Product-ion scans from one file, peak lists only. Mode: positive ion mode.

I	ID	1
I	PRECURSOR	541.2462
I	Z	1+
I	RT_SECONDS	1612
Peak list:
[43.055,0.68]
[70.064,0.63]
[112.075,0.54]
[169.095,0.25]
[176.037,0.39]
[234.925,0.48]
[278.111,0.42]
[302.119,0.49]
[303.057,0.34]
[318.109,0.48]
[341.125,0.39]
[365.059,0.44]
[467.198,0.71]
[484.869,0.57]
[506.150,0.59]
[511.749,0.38]
[514.563,0.38]
[518.295,0.30]
[520.749,0.27]
[525.271,0.46]
[526.914,0.37]
[541.241,1.00]

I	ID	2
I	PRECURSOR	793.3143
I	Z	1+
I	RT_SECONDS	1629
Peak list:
[157.105,0.06]
[214.147,0.06]
[223.134,0.04]
[404.169,0.04]
[423.076,0.04]
[542.094,0.07]
[556.287,0.10]
[566.111,0.04]
[601.723,0.05]
[645.331,0.06]
[682.142,0.07]
[691.773,0.05]
[700.268,0.10]
[700.773,0.13]
[774.826,0.07]
[775.796,0.09]
[775.829,0.05]
[783.695,0.06]
[783.823,0.23]
[784.296,0.15]
[784.809,0.26]
[793.307,1.00]

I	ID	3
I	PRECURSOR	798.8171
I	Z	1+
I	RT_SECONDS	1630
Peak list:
[276.837,0.01]
[305.082,0.02]
[329.009,0.03]
[425.150,0.02]
[485.157,0.02]
[586.228,0.02]
[592.731,0.02]
[661.485,0.02]
[679.259,0.02]
[696.750,0.01]
[712.682,0.01]
[759.411,0.02]
[765.808,0.02]
[768.307,0.01]
[780.303,0.03]
[781.331,0.03]
[781.794,0.02]
[789.310,0.04]
[789.807,0.14]
[790.309,0.09]
[790.780,0.03]
[798.814,1.00]

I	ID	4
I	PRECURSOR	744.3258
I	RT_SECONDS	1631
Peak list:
[100.110,0.03]
[110.071,0.05]
[112.086,0.01]
[157.105,0.03]
[175.118,0.02]
[183.144,0.04]
[345.178,0.05]
[437.179,0.02]
[521.203,0.03]
[553.096,0.02]
[574.141,0.01]
[579.243,0.03]
[583.160,0.04]
[643.284,0.01]
[646.498,0.03]
[672.235,0.02]
[686.815,0.07]
[699.699,0.01]
[718.275,0.02]
[739.401,0.02]
[740.554,0.04]
[744.322,1.00]

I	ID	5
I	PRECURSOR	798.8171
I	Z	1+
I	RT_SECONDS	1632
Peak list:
[175.117,0.04]
[274.184,0.03]
[281.014,0.02]
[614.778,0.03]
[682.266,0.02]
[689.762,0.02]
[705.784,0.03]
[706.275,0.06]
[710.765,0.02]
[726.762,0.01]
[735.769,0.02]
[761.432,0.02]
[774.328,0.01]
[776.243,0.02]
[778.203,0.02]
[781.292,0.02]
[783.316,0.02]
[789.305,0.04]
[789.800,0.08]
[790.302,0.08]
[790.806,0.02]
[798.814,1.00]

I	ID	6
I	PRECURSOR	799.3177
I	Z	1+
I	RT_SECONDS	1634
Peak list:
[258.109,0.04]
[351.672,0.09]
[370.134,0.03]
[385.213,0.02]
[483.192,0.03]
[534.188,0.05]
[603.316,0.03]
[607.965,0.02]
[656.675,0.03]
[662.261,0.03]
[705.783,0.10]
[706.266,0.04]
[706.782,0.04]
[760.274,0.06]
[764.284,0.02]
[768.794,0.02]
[780.799,0.10]
[783.810,0.05]
[788.808,0.04]
[789.810,0.08]
[790.317,0.06]
[799.312,1.00]

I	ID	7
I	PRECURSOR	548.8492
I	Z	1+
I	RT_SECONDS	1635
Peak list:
[44.050,0.18]
[84.079,0.15]
[110.071,1.00]
[120.080,0.16]
[250.090,0.10]
[267.127,0.16]
[270.150,0.08]
[270.180,0.13]
[296.152,0.12]
[324.140,0.22]
[327.040,0.10]
[333.111,0.10]
[345.155,0.10]
[407.088,0.11]
[434.689,0.09]
[445.250,0.12]
[459.141,0.13]
[478.086,0.09]
[487.142,0.08]
[491.495,0.08]
[507.484,0.13]
[527.165,0.16]

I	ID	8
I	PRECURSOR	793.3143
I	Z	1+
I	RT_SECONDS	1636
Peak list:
[158.092,0.48]
[303.141,0.92]
[352.203,0.25]
[556.261,0.46]
[556.284,0.58]
[574.280,0.48]
[629.086,0.86]
[645.314,0.33]
[652.179,0.39]
[657.261,0.81]
[664.985,0.82]
[691.230,0.82]
[700.280,0.24]
[712.590,0.34]
[713.563,0.21]
[732.182,0.51]
[775.325,0.47]
[783.920,0.52]
[784.781,0.28]
[784.857,1.00]
[785.320,0.36]
[793.308,0.79]

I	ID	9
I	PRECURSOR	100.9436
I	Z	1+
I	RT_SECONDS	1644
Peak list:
[41.039,0.04]
[44.050,0.14]
[55.054,0.11]
[55.935,0.32]
[72.937,1.00]
[83.086,0.04]

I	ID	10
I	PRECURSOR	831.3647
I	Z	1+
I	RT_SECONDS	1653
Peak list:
[352.156,0.05]
[409.180,0.06]
[439.201,0.03]
[496.209,0.12]
[533.233,0.05]
[539.685,0.05]
[553.259,0.03]
[640.266,0.06]
[666.287,0.07]
[703.038,0.12]
[721.327,0.09]
[734.659,0.09]
[741.952,0.04]
[782.905,0.06]
[783.312,0.03]
[787.336,0.05]
[801.272,0.06]
[813.351,0.55]
[813.797,0.06]
[814.355,0.20]
[822.388,0.03]
[831.358,1.00]

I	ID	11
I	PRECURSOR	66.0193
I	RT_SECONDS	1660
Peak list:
[40.026,1.00]
[51.022,0.10]

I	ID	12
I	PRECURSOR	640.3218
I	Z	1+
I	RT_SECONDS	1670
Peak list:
[142.051,0.11]
[175.069,0.15]
[181.105,0.08]
[213.080,0.09]
[256.166,0.09]
[324.087,0.06]
[345.110,0.05]
[361.118,0.06]
[415.191,0.04]
[461.531,0.04]
[471.142,0.06]
[485.214,0.10]
[507.236,0.09]
[518.934,0.04]
[531.110,0.14]
[541.352,0.07]
[595.297,0.05]
[597.711,0.07]
[613.127,0.05]
[622.306,0.10]
[623.293,0.13]
[640.319,1.00]

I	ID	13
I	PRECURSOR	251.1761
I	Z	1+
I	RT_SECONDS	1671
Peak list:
[41.040,0.15]
[57.032,0.08]
[59.049,1.00]
[69.068,0.06]
[83.046,0.06]
[86.990,0.15]
[98.984,0.21]
[109.059,0.06]
[119.014,0.06]
[121.067,0.11]
[130.048,0.09]
[148.073,0.06]
[149.057,0.06]
[175.882,0.12]
[187.108,0.15]
[188.049,0.12]
[188.837,0.09]
[190.157,0.16]
[191.069,0.07]
[193.002,0.19]
[215.135,0.06]
[215.937,0.10]

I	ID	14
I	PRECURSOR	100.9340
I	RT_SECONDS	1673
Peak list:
[44.050,0.12]
[55.056,0.07]
[55.935,0.21]
[68.942,0.04]
[72.937,1.00]

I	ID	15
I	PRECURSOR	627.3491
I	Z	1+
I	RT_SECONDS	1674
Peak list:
[115.089,0.08]
[116.072,0.08]
[169.096,0.21]
[195.106,0.08]
[217.112,0.09]
[395.026,0.06]
[401.131,0.07]
[431.043,0.08]
[442.171,0.20]
[451.169,0.12]
[459.258,1.00]
[460.253,0.13]
[503.834,0.08]
[526.747,0.07]
[555.103,0.09]
[559.882,0.08]
[560.361,0.07]
[560.747,0.09]
[568.210,0.10]
[570.766,0.15]
[584.815,0.10]
[627.350,0.66]

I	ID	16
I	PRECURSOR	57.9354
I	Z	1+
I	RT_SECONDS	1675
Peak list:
[42.034,0.25]
[43.042,0.19]
[55.936,0.02]
[57.936,1.00]

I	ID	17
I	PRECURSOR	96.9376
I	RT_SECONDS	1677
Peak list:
[40.986,0.05]
[41.040,0.55]
[43.018,1.00]
[43.044,0.04]
[55.019,0.39]
[55.945,0.48]
[56.941,0.11]
[68.983,0.30]

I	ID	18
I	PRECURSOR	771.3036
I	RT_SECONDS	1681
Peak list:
[110.072,0.27]
[155.084,0.36]
[157.086,0.39]
[196.072,0.54]
[235.113,0.79]
[263.133,0.43]
[471.190,0.18]
[542.250,1.00]
[620.249,0.49]
[633.953,0.19]
[640.777,0.34]
[664.020,0.40]
[674.708,0.51]
[699.241,0.51]
[700.372,0.34]
[728.748,0.39]
[738.278,0.28]
[745.248,0.61]
[748.856,0.38]
[762.271,0.58]
[763.265,0.88]
[765.592,0.18]

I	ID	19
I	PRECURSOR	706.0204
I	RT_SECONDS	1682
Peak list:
[72.080,0.04]
[110.069,0.08]
[166.099,0.04]
[352.157,0.07]
[439.190,0.05]
[550.214,0.04]
[559.292,0.04]
[613.329,0.09]
[628.648,0.17]
[628.876,0.05]
[629.635,0.04]
[634.657,0.10]
[634.984,0.10]
[635.319,0.10]
[635.633,0.05]
[662.289,0.04]
[675.493,0.03]
[685.305,0.04]
[698.200,0.04]
[700.008,0.13]
[701.000,0.09]
[706.015,1.00]

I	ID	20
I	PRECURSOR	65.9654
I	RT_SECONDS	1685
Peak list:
[65.943,0.33]
[65.966,1.00]
[65.999,0.01]

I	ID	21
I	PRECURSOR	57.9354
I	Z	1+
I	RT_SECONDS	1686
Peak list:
[42.034,0.20]
[43.043,0.56]
[55.934,0.03]
[56.051,0.07]
[57.935,1.00]

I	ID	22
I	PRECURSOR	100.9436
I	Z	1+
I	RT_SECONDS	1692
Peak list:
[43.018,0.04]
[44.051,0.08]
[55.054,0.12]
[55.935,0.34]
[72.937,1.00]

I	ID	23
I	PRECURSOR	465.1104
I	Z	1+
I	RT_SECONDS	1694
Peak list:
[113.094,0.26]
[133.102,0.25]
[136.917,0.18]
[147.043,0.12]
[174.052,0.23]
[191.114,0.14]
[257.976,0.25]
[289.076,1.00]
[289.134,0.13]
[289.884,0.31]
[300.063,0.30]
[309.188,0.23]
[321.157,0.23]
[329.884,0.15]
[349.095,0.20]
[356.682,0.17]
[371.253,0.14]
[377.958,0.15]
[401.107,0.25]
[401.188,0.12]
[409.725,0.20]
[447.136,0.30]

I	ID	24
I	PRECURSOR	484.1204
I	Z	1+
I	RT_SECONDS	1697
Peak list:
[60.046,0.53]
[70.064,0.57]
[84.079,0.56]
[86.095,0.64]
[112.086,0.58]
[116.068,0.62]
[141.068,0.95]
[157.104,0.72]
[158.094,0.60]
[165.051,0.53]
[167.074,0.61]
[209.140,0.48]
[210.102,0.47]
[211.106,0.80]
[242.042,0.83]
[270.107,0.46]
[308.066,0.51]
[319.054,0.64]
[343.210,1.00]
[345.083,0.80]
[431.239,0.52]
[447.713,0.84]

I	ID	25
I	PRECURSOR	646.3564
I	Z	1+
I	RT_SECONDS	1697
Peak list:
[70.066,0.21]
[72.080,0.07]
[129.102,0.12]
[140.069,0.06]
[155.078,0.09]
[213.100,0.08]
[213.159,0.13]
[244.095,0.07]
[269.123,0.11]
[358.207,0.05]
[400.039,0.12]
[434.203,1.00]
[435.205,0.07]
[451.269,0.08]
[463.035,0.05]
[468.970,0.05]
[512.237,0.05]
[523.811,0.08]
[567.639,0.11]
[610.252,0.10]
[619.276,0.06]
[646.361,0.26]

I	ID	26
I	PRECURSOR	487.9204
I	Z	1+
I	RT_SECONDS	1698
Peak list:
[70.064,0.45]
[75.018,0.40]
[86.095,0.83]
[100.113,0.48]
[140.980,0.51]
[175.074,0.50]
[193.083,0.36]
[220.055,0.34]
[248.125,0.50]
[255.068,0.26]
[293.166,0.29]
[295.182,0.39]
[316.937,0.48]
[320.174,0.23]
[330.194,0.29]
[357.715,1.00]
[375.140,0.28]
[429.062,0.27]
[468.865,0.29]
[476.574,0.35]
[482.247,0.26]
[487.919,0.59]

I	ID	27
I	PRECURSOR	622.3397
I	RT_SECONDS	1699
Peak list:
[86.096,1.00]
[132.101,0.35]
[133.104,0.04]
[245.185,0.04]
[271.056,0.05]
[272.152,0.04]
[422.904,0.05]
[502.605,0.05]
[534.939,0.10]
[535.601,0.06]
[540.939,0.11]
[572.817,0.05]
[615.812,0.05]

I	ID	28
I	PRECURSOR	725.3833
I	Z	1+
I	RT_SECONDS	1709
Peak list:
[86.095,0.08]
[173.126,0.05]
[228.093,0.05]
[341.177,0.05]
[481.744,0.07]
[508.301,0.05]
[546.276,0.04]
[559.781,0.09]
[594.781,0.04]
[603.286,0.05]
[609.828,0.06]
[619.309,0.04]
[637.321,0.04]
[645.353,0.06]
[651.326,0.07]
[651.817,0.04]
[659.832,0.05]
[660.323,0.05]
[707.375,0.04]
[713.883,0.04]
[716.367,0.10]
[725.382,1.00]

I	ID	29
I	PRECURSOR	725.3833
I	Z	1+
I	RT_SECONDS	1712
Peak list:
[86.095,0.06]
[159.090,0.05]
[287.125,0.04]
[317.109,0.06]
[359.192,0.05]
[480.729,0.04]
[515.254,0.07]
[525.265,0.06]
[559.777,0.10]
[594.282,0.09]
[594.782,0.05]
[603.281,0.08]
[603.797,0.05]
[645.352,0.07]
[646.341,0.05]
[650.826,0.11]
[651.328,0.07]
[659.833,0.08]
[660.335,0.12]
[681.901,0.04]
[716.379,0.05]
[725.381,1.00]

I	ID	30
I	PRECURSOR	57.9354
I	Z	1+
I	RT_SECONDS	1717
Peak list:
[42.034,0.42]
[43.042,0.20]
[44.050,0.03]
[56.048,0.02]
[57.935,1.00]

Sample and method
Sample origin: Homo sapiens
Mass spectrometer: 6545 Q-TOF LC/MS
Project: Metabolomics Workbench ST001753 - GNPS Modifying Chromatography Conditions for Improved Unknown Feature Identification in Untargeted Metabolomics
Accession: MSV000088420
